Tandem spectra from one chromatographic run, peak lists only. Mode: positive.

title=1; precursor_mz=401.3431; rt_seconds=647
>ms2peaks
85.1041: 4
97.1006: 7
98.9636: 4
109.0980: 4
115.9660: 8
119.9784: 4
125.0029: 5
142.0742: 4
147.1137: 4
151.9851: 5
177.1660: 5
184.0731: 14
197.1247: 5
201.1330: 5
203.1868: 4
207.1446: 5
211.1391: 4
213.1668: 4
243.2132: 4
247.1473: 7
248.0823: 4
251.1311: 5
261.2038: 4
265.2679: 4
271.2159: 4
341.2825: 6
341.3394: 4
346.9113: 5
379.9455: 4
380.2544: 8
381.2589: 4
383.3350: 7
390.2682: 14
391.2685: 5
399.2690: 6
401.3421: 100

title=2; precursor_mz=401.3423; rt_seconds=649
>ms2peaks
95.0874: 5
117.0564: 3
125.0004: 5
136.1271: 5
137.1046: 5
150.0264: 3
151.1500: 3
159.1183: 6
179.1168: 4
184.0751: 13
189.1259: 4
189.1451: 3
190.0424: 3
194.2060: 4
199.0107: 3
200.0148: 3
207.1983: 3
230.0765: 4
231.0385: 3
239.9965: 4
271.9617: 4
341.2846: 3
355.3122: 3
371.2437: 4
373.4479: 3
379.7699: 3
383.3335: 7
384.3309: 6
388.7767: 4
389.2507: 3
389.7544: 4
390.2661: 18
395.0733: 3
399.2848: 4
399.3141: 6
401.3445: 100

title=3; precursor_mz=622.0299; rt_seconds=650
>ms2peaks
138.0576: 3
170.9643: 5
186.0768: 3
225.9166: 3
245.9367: 4
247.9359: 3
264.2651: 3
265.7026: 4
274.9324: 3
292.9279: 3
311.0226: 3
313.9424: 3
349.9602: 3
351.9698: 3
352.9370: 3
378.2345: 3
388.8336: 3
401.1557: 3
413.9823: 4
417.2327: 4
419.7392: 3
425.6613: 4
455.9673: 4
459.9316: 3
475.9440: 3
475.9921: 3
477.9879: 4
494.0088: 3
518.4971: 3
522.3671: 3
537.6633: 3
540.0070: 11
574.6823: 3
618.3736: 3
619.3674: 6
622.0303: 100

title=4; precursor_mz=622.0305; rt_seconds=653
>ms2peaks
104.1064: 3
106.0881: 7
115.0600: 5
121.0128: 4
177.9944: 3
186.9680: 5
242.9119: 6
252.9158: 3
254.8754: 4
254.9265: 3
264.8484: 4
269.9331: 4
278.0177: 3
284.8102: 3
320.8613: 4
331.9540: 10
339.2765: 3
351.9431: 3
368.8894: 4
371.0029: 4
372.9549: 4
379.3409: 4
406.2588: 5
414.9683: 7
477.9764: 4
507.2706: 3
515.3241: 3
531.3171: 3
537.6824: 3
540.0081: 10
574.8108: 5
619.3323: 7
619.3747: 11
619.8781: 4
620.3661: 6
622.0308: 100

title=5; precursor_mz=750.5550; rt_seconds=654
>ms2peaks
76.9031: 2
86.0979: 4
125.0011: 4
184.0745: 100
185.0771: 6
253.1493: 2
261.2767: 3
264.2728: 3
359.2555: 2
361.2775: 4
365.2716: 2
387.2790: 4
389.3094: 2
390.2866: 3
578.5228: 4
590.5384: 2
609.5317: 4
611.5362: 9
612.5467: 2
613.5010: 5
746.5933: 3
746.9166: 2
747.4975: 2
747.5689: 12
748.5890: 3
750.5475: 23

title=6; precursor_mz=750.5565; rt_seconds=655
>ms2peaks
112.1179: 2
125.0010: 6
184.0741: 100
185.0782: 6
361.2716: 5
362.2765: 2
364.2783: 3
385.2739: 2
387.2899: 7
388.2952: 5
390.2754: 2
609.5256: 4
611.5452: 6
612.5466: 6
746.5885: 4
747.4892: 3
747.5881: 7
748.5413: 8
750.5600: 19

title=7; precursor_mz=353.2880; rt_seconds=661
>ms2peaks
77.0044: 16
79.0107: 17
83.0830: 20
93.0372: 11
95.0132: 19
95.0913: 14
96.0155: 20
103.0562: 14
109.0253: 13
113.0265: 14
117.0715: 29
123.1189: 13
125.0014: 11
131.0889: 14
139.1445: 21
184.0202: 19
184.0746: 100
209.1257: 16
213.9405: 19
223.1027: 10
234.1880: 20
239.2375: 41
248.2413: 11
262.8118: 10
264.2697: 27
288.9744: 13
310.8172: 12
313.2952: 13
320.8440: 14
331.2529: 12
331.3011: 51
343.2274: 19
349.2835: 14
350.3824: 16
351.2177: 33
351.2830: 16

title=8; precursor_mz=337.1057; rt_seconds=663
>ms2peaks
100.1143: 6
140.9603: 3
162.9066: 4
196.8624: 5
255.2348: 4
256.2674: 4
292.8830: 5
294.8686: 4
297.3246: 4
298.3119: 100
299.3140: 33
300.2340: 4
333.8488: 2
337.1044: 20

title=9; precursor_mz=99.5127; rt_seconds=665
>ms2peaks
78.9991: 27
84.9453: 19
88.0041: 100
97.0119: 88

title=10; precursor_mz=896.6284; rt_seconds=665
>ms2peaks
184.0758: 7
220.0388: 4
252.2677: 11
264.2680: 21
265.2677: 3
272.2576: 5
282.2794: 29
283.2809: 7
300.2859: 19
305.9890: 5
314.2712: 4
315.2869: 4
318.3122: 5
460.0335: 4
536.4962: 12
537.5172: 7
553.5829: 3
554.4581: 5
554.5150: 69
555.4432: 4
555.5156: 11
571.5714: 4
572.3656: 4
572.5236: 100
573.4764: 6
573.5272: 56
574.5398: 8
591.5361: 5
716.5408: 4
734.5767: 7
735.5778: 4
834.8123: 4
855.0347: 4
892.6285: 4
894.7205: 3
896.6302: 15

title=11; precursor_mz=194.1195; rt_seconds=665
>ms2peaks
76.0219: 9
133.0665: 8
135.0451: 16
141.9665: 5
148.9764: 13
190.9925: 7
194.1191: 100

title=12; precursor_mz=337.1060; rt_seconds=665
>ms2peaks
135.0023: 8
140.0726: 19
159.0227: 9
218.9077: 18
220.0937: 11
240.1087: 11
268.2456: 14
273.2660: 9
288.8848: 10
291.2198: 17
295.1058: 16
298.3113: 100
298.3447: 16
299.2979: 15
305.0803: 8
312.8633: 6
314.9113: 11
326.9087: 15
335.2206: 24
337.1021: 33

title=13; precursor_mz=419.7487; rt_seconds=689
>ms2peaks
86.0979: 29
91.0554: 17
125.0029: 28
140.9862: 30
150.9770: 17
166.0370: 22
167.0206: 24
174.9858: 23
176.9872: 34
184.0759: 41
187.0421: 16
189.0050: 30
193.0131: 17
212.0122: 16
212.0618: 20
219.0393: 19
225.0452: 17
239.2399: 28
241.1142: 17
242.8484: 20
243.0437: 17
264.0551: 19
265.0739: 17
282.1176: 18
299.1594: 26
323.2317: 17
350.6808: 33
352.2328: 22
358.1757: 29
359.1477: 26
361.1672: 100
363.2007: 20
365.0430: 18
368.2136: 20
369.1966: 40
419.7455: 35

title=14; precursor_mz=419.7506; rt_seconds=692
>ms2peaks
83.0882: 43
85.0196: 24
85.1032: 48
96.0768: 35
97.0295: 27
124.9998: 41
153.9916: 22
160.9876: 34
163.0087: 23
164.9998: 35
166.9909: 25
179.0189: 26
181.0244: 28
181.9883: 22
184.0731: 59
203.0196: 31
204.9987: 27
206.0272: 31
214.0018: 22
217.0394: 25
223.0228: 38
229.0495: 22
235.0236: 23
249.0449: 30
251.0507: 24
265.0813: 24
284.0344: 23
294.1360: 25
361.1726: 75
363.1600: 25
397.2620: 35
398.1565: 22
398.2554: 44
405.7568: 100
406.7657: 35
407.2600: 22

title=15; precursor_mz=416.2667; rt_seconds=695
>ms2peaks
85.0305: 7
86.0955: 8
97.0302: 6
125.0021: 6
132.9958: 6
145.0497: 6
158.0316: 7
163.0173: 16
176.9802: 10
185.0118: 8
189.0065: 16
203.0250: 5
240.1032: 8
253.0811: 6
329.1633: 25
331.1567: 6
332.0929: 6
349.1948: 11
350.2000: 6
357.1915: 7
367.1961: 10
394.2534: 7
395.2347: 10
395.7520: 86
396.2518: 24
396.7525: 24
397.0045: 7
397.2514: 25
403.7695: 10
404.7601: 100
405.2121: 6
405.2632: 25
405.7565: 9
406.2632: 19
406.7532: 6
416.2654: 11

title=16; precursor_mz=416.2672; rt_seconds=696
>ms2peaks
85.0317: 7
85.1036: 7
86.0951: 9
127.0410: 7
130.9996: 7
142.9867: 8
144.9950: 7
150.9799: 8
164.0224: 7
181.0297: 9
184.0772: 7
187.0054: 7
189.0048: 19
258.0056: 7
268.0860: 8
300.2943: 6
311.1474: 6
313.1543: 8
329.1613: 30
331.1781: 9
334.1868: 6
339.1735: 8
346.2016: 7
357.1993: 6
367.2039: 8
369.1918: 8
395.7549: 65
396.2569: 27
396.7543: 13
397.7590: 9
404.7593: 100
405.2563: 30
405.7506: 17
406.2569: 22
406.7564: 13
416.2661: 25

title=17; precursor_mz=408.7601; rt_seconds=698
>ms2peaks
83.0854: 28
124.9972: 45
131.9925: 24
143.0016: 28
157.0161: 29
163.0215: 39
171.0124: 27
174.9872: 26
184.0737: 88
190.9988: 34
211.0861: 26
225.9361: 27
227.0444: 26
231.0640: 26
237.0839: 24
241.0654: 26
254.0664: 26
255.7825: 41
259.0121: 31
264.2728: 34
295.2083: 33
311.1934: 28
316.0301: 24
337.1626: 28
339.1856: 60
343.1961: 40
346.6568: 31
354.1732: 24
354.2051: 27
357.1985: 100
358.1979: 50
367.1991: 95
380.2087: 29
400.7839: 26
406.2447: 26
407.1673: 32

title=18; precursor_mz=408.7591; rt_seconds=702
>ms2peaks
81.0729: 34
124.9888: 28
133.0871: 28
140.9867: 72
146.9949: 24
163.0064: 25
163.0204: 26
167.0390: 46
174.9899: 68
181.0509: 49
184.0733: 59
189.0057: 75
191.0852: 33
197.0571: 28
199.0227: 40
201.0279: 45
208.9627: 32
215.0410: 28
217.0371: 46
221.0445: 31
223.9901: 35
231.0553: 24
247.2360: 40
251.9058: 27
255.0721: 28
284.1493: 25
326.1508: 54
331.1884: 26
339.1823: 38
349.1733: 29
352.1855: 26
354.1955: 100
357.2075: 48
367.2102: 48
391.2253: 29
406.3431: 43

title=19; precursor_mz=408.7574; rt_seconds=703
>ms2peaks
86.0975: 41
130.9985: 42
143.0005: 100
153.0283: 51
163.0064: 36
163.0252: 43
167.0355: 82
169.0547: 53
174.9891: 64
184.0665: 49
184.9852: 36
185.0155: 34
189.0006: 33
192.0212: 41
195.0319: 33
199.9356: 33
203.0273: 62
213.0807: 30
217.0406: 37
232.9557: 36
241.0787: 33
264.2756: 34
272.0096: 30
274.9649: 32
282.1076: 32
288.1499: 34
301.9582: 33
311.1542: 32
311.1872: 36
329.1741: 43
339.1799: 33
349.2867: 32
350.6780: 38
357.1996: 89
358.1920: 33
407.0179: 33

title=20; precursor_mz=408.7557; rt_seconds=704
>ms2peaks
86.0967: 84
113.9523: 19
124.9680: 22
125.0023: 32
146.9991: 21
157.0178: 26
164.0722: 26
166.9952: 19
167.0365: 41
174.0088: 23
174.9840: 30
176.9839: 24
181.0123: 19
181.0292: 38
184.0730: 66
185.0819: 19
189.0110: 61
195.0315: 24
203.0133: 19
215.0621: 37
231.9487: 32
255.0839: 22
257.0638: 23
261.0068: 22
289.7091: 36
336.1882: 26
337.2036: 28
346.1937: 33
352.1468: 26
354.1992: 100
357.1962: 100
358.1936: 37
359.1896: 26
360.2047: 26
399.8430: 25
406.3329: 39

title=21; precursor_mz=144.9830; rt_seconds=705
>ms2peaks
117.9592: 7
117.9770: 6
121.9671: 81
123.9619: 11
126.9561: 6
135.9735: 27
144.9810: 100

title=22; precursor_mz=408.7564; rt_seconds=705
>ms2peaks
86.0982: 28
128.9930: 29
144.9758: 25
152.9770: 23
155.0180: 25
160.9790: 21
162.9481: 27
163.0106: 48
166.0197: 27
169.0290: 27
171.0151: 36
177.9906: 26
181.0257: 21
181.0589: 67
184.0737: 82
185.0107: 33
191.0082: 39
195.0847: 26
199.0222: 28
203.0228: 82
213.0424: 41
223.0947: 26
227.0392: 34
249.0565: 24
257.0925: 32
263.9420: 21
309.1313: 28
326.1661: 22
333.1414: 22
335.7764: 22
339.1826: 35
357.1958: 100
382.2322: 90
401.3206: 23
406.7603: 23
407.2523: 22

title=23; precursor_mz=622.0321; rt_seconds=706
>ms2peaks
117.0929: 5
194.9612: 3
227.1261: 4
240.8414: 7
246.9195: 5
269.9512: 3
287.9944: 4
290.9236: 6
291.2304: 3
294.9509: 3
307.9686: 3
328.9460: 3
330.2325: 3
351.9695: 5
352.2974: 3
393.9588: 4
413.9907: 3
437.4008: 3
439.3343: 3
455.9941: 5
475.9908: 5
490.8426: 6
540.0071: 6
550.3839: 3
558.0182: 8
573.2225: 4
573.3533: 3
574.0221: 3
618.3813: 3
618.4236: 5
618.8716: 3
618.9211: 6
619.3520: 15
619.3930: 8
620.3825: 13
622.0335: 100

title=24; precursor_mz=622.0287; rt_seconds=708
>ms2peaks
96.0874: 5
101.0955: 4
162.9603: 4
171.9465: 4
203.1665: 5
204.1543: 7
229.9857: 5
244.9225: 3
245.9388: 5
247.9325: 3
266.9238: 3
286.0927: 3
289.9434: 6
291.9269: 4
292.9456: 4
331.9498: 6
335.0174: 5
347.9629: 3
371.9626: 3
377.1042: 5
393.9669: 3
411.9572: 3
430.8169: 4
473.2677: 3
537.9838: 3
540.0025: 8
558.0273: 4
576.3825: 3
601.8689: 4
610.7510: 4
618.8940: 4
619.3071: 6
619.3724: 18
619.4122: 6
620.3772: 5
622.0273: 100

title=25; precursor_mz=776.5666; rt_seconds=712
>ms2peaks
86.0972: 4
121.1014: 3
124.9993: 2
135.1061: 2
146.9822: 21
164.9890: 2
184.0742: 100
185.0791: 4
186.0791: 3
204.0865: 3
307.2998: 4
385.2730: 15
386.2831: 3
392.2960: 8
476.3242: 3
478.3254: 7
504.3476: 7
549.4918: 2
572.5161: 3
575.5073: 7
576.4993: 3
577.5259: 4
597.4313: 2
597.4929: 9
599.4999: 6
635.5377: 2
721.4821: 10
722.4920: 3
723.4953: 8
734.5678: 2
773.5359: 3
773.6790: 3
774.4706: 2
774.5342: 8
775.0417: 3
776.5714: 27

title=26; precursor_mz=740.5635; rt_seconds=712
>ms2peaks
120.9663: 2
125.0004: 3
135.1144: 2
145.0997: 2
146.0928: 2
146.9834: 6
164.0030: 3
179.1333: 2
184.0747: 58
185.0750: 12
186.0762: 11
187.0827: 3
188.0813: 2
313.2161: 2
325.3530: 2
341.2863: 2
360.4132: 2
373.0100: 2
499.3658: 2
550.4974: 2
577.5151: 3
578.5098: 3
597.4810: 6
599.5034: 3
603.5455: 3
605.5593: 5
653.9537: 2
732.5567: 2
736.4675: 4
736.5737: 20
737.4261: 2
737.4857: 5
737.5848: 18
738.5753: 4
738.6207: 3
740.5668: 100

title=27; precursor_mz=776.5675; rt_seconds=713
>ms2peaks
86.0964: 5
107.0833: 3
123.1159: 3
125.0002: 8
146.9831: 22
184.0748: 100
185.0722: 5
186.0815: 2
204.0863: 3
274.0897: 4
294.3143: 3
307.2945: 4
366.1448: 3
385.2734: 29
386.2729: 3
387.2914: 3
392.2913: 8
476.3121: 6
478.3343: 8
504.3372: 6
505.3390: 3
575.5031: 7
577.5204: 7
597.4858: 13
598.4977: 4
599.5052: 8
635.5468: 4
721.4820: 12
722.4832: 3
723.4891: 10
732.5442: 3
754.5491: 3
773.6255: 3
774.5657: 7
775.0428: 4
776.5656: 27

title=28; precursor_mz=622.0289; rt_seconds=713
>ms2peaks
81.0730: 3
97.0706: 4
99.0810: 6
117.0878: 4
195.0040: 3
212.9178: 4
225.9301: 3
247.1656: 4
250.9134: 3
253.1837: 3
279.2719: 3
285.9468: 3
288.9157: 3
290.9280: 4
291.9431: 4
304.0069: 3
305.0917: 3
323.2610: 3
328.0311: 3
339.8636: 3
391.9701: 4
399.2393: 3
431.9586: 3
447.1792: 3
455.9910: 7
466.9523: 3
475.9917: 3
477.6838: 3
477.9885: 4
541.7128: 3
558.2062: 3
618.9102: 3
619.3630: 12
619.4312: 3
620.3728: 12
622.0293: 100

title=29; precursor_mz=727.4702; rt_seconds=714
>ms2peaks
124.9996: 4
184.0739: 100
185.0771: 2
725.0021: 4
725.4894: 3
727.4688: 11

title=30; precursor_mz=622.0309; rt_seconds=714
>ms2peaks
87.0450: 4
132.1038: 4
159.1259: 3
184.0605: 4
203.9497: 4
215.1652: 4
224.1720: 6
233.1688: 5
244.9037: 4
244.9260: 4
247.9354: 3
254.9226: 4
265.9474: 4
283.9619: 3
289.8911: 3
309.9363: 4
331.9580: 7
349.2614: 4
349.9656: 7
351.9590: 4
391.9912: 4
397.9543: 4
455.9866: 6
475.9941: 9
477.9915: 10
505.3523: 4
537.0615: 3
537.5125: 4
540.0151: 7
574.5751: 4
615.3119: 3
618.1525: 3
619.3611: 35
619.4170: 8
620.3677: 4
622.0286: 100

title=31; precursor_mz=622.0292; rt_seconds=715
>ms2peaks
101.0928: 3
168.0836: 3
175.1330: 4
193.1215: 3
204.9716: 3
215.1644: 3
218.0001: 4
227.9242: 4
228.9133: 4
233.1758: 3
245.9357: 4
247.9353: 3
274.9339: 7
289.9448: 4
292.0700: 3
329.9629: 4
331.9572: 4
353.9516: 3
362.9640: 3
372.9491: 3
411.2798: 4
423.0995: 5
435.9867: 3
479.3378: 4
505.3514: 3
528.2964: 4
540.0048: 4
558.0187: 6
573.2745: 3
574.3701: 3
582.4498: 4
602.3832: 4
619.3595: 16
620.3595: 8
620.4702: 4
622.0303: 100

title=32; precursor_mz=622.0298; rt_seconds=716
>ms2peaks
99.0780: 4
159.1410: 5
164.0043: 4
169.9834: 3
175.1384: 4
204.1613: 8
207.9819: 4
210.0119: 5
233.1717: 4
246.9133: 6
249.9370: 4
254.9341: 10
267.9441: 5
288.9245: 4
288.9936: 4
311.9490: 8
319.9330: 3
329.9511: 4
331.9556: 12
351.9605: 9
369.9602: 4
371.9646: 4
391.9875: 5
393.9848: 4
455.9722: 8
457.9849: 5
477.1760: 4
477.9951: 8
523.3835: 5
573.2831: 4
573.3688: 10
619.2625: 6
619.3720: 20
620.3181: 5
620.3751: 7
622.0266: 100

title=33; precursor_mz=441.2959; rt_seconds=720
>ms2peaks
86.0956: 6
87.0431: 6
127.1464: 6
128.9603: 7
142.9813: 6
163.0270: 9
165.1666: 6
169.0123: 8
184.0739: 21
184.9202: 5
185.0112: 7
189.0048: 6
212.0558: 7
213.0364: 6
227.9320: 6
240.2218: 6
271.1033: 13
273.9841: 6
280.0320: 6
289.8814: 6
299.8866: 4
350.1958: 7
355.0237: 4
357.1966: 13
369.1538: 5
399.2390: 10
401.7388: 14
402.2484: 6
407.2503: 8
416.2542: 5
421.8020: 10
422.0086: 6
422.3289: 5
423.3425: 7
438.3733: 6
441.2968: 100

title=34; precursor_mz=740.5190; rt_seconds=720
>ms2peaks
86.0953: 8
87.0439: 9
120.9649: 8
135.1188: 9
146.9821: 4
164.0091: 7
184.0742: 82
185.0785: 17
186.0801: 9
187.0804: 4
195.1939: 4
203.1235: 4
247.2422: 7
265.2565: 12
308.2876: 8
339.2865: 8
441.2350: 6
560.5086: 4
577.5189: 13
578.5292: 4
597.4940: 6
598.4884: 4
600.5076: 6
603.5345: 100
604.5424: 32
605.5478: 20
605.5963: 5
684.4901: 10
697.4850: 5
698.4688: 6
699.4922: 4
736.5745: 23
737.4670: 4
737.5726: 22
738.5045: 4
740.5215: 53

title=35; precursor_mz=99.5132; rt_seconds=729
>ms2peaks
89.0012: 11
97.0103: 100
99.5121: 31

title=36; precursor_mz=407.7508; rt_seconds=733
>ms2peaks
95.0849: 12
124.9981: 60
144.9966: 11
161.9842: 18
163.0125: 46
167.0366: 16
169.0348: 12
171.0332: 13
179.0100: 12
184.0711: 12
189.0055: 41
199.0240: 11
203.0220: 30
204.0047: 14
209.0617: 11
215.0170: 16
215.0382: 12
219.2552: 17
237.1173: 14
239.0569: 21
240.0977: 25
255.9087: 21
262.2489: 12
320.8729: 13
337.1682: 100
339.1448: 15
339.1675: 17
339.1906: 23
341.1975: 12
354.2049: 22
358.1921: 12
364.2047: 13
365.2862: 12
398.8475: 14
399.2509: 16
405.1649: 26

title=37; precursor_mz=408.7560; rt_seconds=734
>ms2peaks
86.0968: 79
111.1203: 35
142.9970: 29
157.0329: 29
163.0090: 28
167.0299: 42
169.0199: 43
174.9908: 46
179.0364: 28
183.0294: 54
184.0753: 100
184.9893: 42
185.0135: 29
189.0116: 52
203.0250: 75
211.0891: 35
225.0291: 32
226.2283: 28
240.0999: 28
284.1299: 33
296.1352: 54
329.1611: 32
337.1640: 92
338.1577: 50
339.1268: 29
339.1816: 37
354.1752: 29
357.2014: 53
360.3335: 32
360.6999: 28
388.7419: 34
389.7592: 40
396.2324: 33
398.7559: 42
400.7587: 30
406.3381: 29

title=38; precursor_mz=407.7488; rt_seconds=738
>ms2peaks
95.0878: 45
105.0493: 36
132.9958: 34
135.1154: 41
139.1540: 43
155.0043: 58
157.0148: 70
160.1053: 38
163.0162: 92
181.0257: 38
181.0514: 32
184.0766: 86
184.9208: 43
189.0004: 69
190.9983: 34
201.0381: 41
203.0230: 59
223.0311: 34
226.0264: 36
229.0288: 36
231.0331: 42
231.0504: 42
281.1341: 55
315.0508: 42
336.1514: 45
337.1696: 100
339.1706: 43
339.6731: 47
357.1922: 57
360.3195: 36
377.2547: 38
388.2596: 51
397.2315: 42
398.2679: 41
403.2892: 62
405.1826: 51

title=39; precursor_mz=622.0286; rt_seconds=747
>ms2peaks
87.0441: 4
117.0880: 6
125.9928: 3
133.0664: 3
141.0001: 3
190.9745: 3
204.9723: 3
229.9173: 3
244.9213: 3
267.9312: 3
287.8902: 4
287.9349: 3
289.9487: 3
309.9536: 3
311.9553: 4
316.9467: 3
329.1258: 4
329.9274: 4
333.9434: 3
338.3461: 4
390.9996: 4
393.9727: 6
475.9686: 3
477.9893: 3
495.9774: 3
508.3739: 4
516.3179: 3
530.5408: 5
540.0041: 7
543.3222: 3
578.9752: 3
618.5587: 6
619.3615: 41
619.5276: 4
620.3630: 7
622.0289: 100

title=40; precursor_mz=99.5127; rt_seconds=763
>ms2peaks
85.9395: 10
85.9908: 20
87.0018: 19
88.0040: 20
97.0098: 100

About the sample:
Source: Mus musculus
Instrument: Bruker impact HD (Q-TOF)
Preparation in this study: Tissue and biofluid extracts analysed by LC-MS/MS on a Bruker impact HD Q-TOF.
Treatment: saline (vehicle control)
Material: fetal intestine
Time: embryonic day 17.5
Dataset: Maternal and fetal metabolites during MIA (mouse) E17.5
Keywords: Microbiome, pregnancy, fetomaternal
Accession: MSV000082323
